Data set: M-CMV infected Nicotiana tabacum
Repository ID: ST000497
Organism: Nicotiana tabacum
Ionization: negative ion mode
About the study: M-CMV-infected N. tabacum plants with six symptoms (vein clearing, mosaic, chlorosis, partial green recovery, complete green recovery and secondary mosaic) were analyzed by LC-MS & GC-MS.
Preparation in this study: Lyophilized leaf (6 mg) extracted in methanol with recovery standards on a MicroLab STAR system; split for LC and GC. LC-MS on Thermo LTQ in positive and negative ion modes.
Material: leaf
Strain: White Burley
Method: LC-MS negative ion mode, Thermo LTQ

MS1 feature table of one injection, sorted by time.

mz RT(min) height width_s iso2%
749.8 5.59 5.4e3 18 -
885.2 5.59 5.4e3 14 -
281.4 5.60 4.1e5 2 -
645.7 5.60 1.2e4 20 -
367.5 5.60 5.6e3 6 -
299.4 5.61 1.5e4 2 -
489.4 5.61 5.9e3 2 -
395.4 5.61 8.5e3 5 -
437.4 5.62 4.4e4 2 6
886.4 5.62 5.6e3 2 -
677.5 5.63 1.2e4 2 -
884.2 5.63 1.1e4 15 -
718.7 5.63 1.0e4 22 -
397.0 5.63 8.4e3 5 -
812.5 5.63 8.1e3 12 -
345.4 5.64 3.6e5 52 -
857.2 5.64 6.0e4 12 -
302.6 5.64 5.6e4 2 -
855.5 5.64 3.8e4 3 -
513.2 5.64 2.0e4 2 20
301.6 5.64 2.0e4 1 -
751.6 5.64 1.4e4 21 -
348.5 5.64 6.8e3 16 -
300.6 5.64 6.1e3 6 -
476.5 5.65 3.0e4 2 13
821.4 5.65 2.0e4 44 -
760.7 5.65 1.5e4 50 -
417.5 5.65 9.0e3 49 -
519.6 5.65 9.0e3 18 -
471.4 5.65 8.0e3 2 -
817.5 5.65 7.5e3 6 -
350.2 5.65 6.8e3 1 -
779.0 5.65 6.2e3 4 -
658.2 5.65 5.4e3 3 -
842.3 5.65 4.0e4 17 -
560.6 5.65 1.8e4 18 -
333.4 5.65 1.8e4 26 -
856.1 5.66 1.1e5 9 -
219.2 5.66 8.1e4 3 2
269.4 5.66 3.5e4 2 -
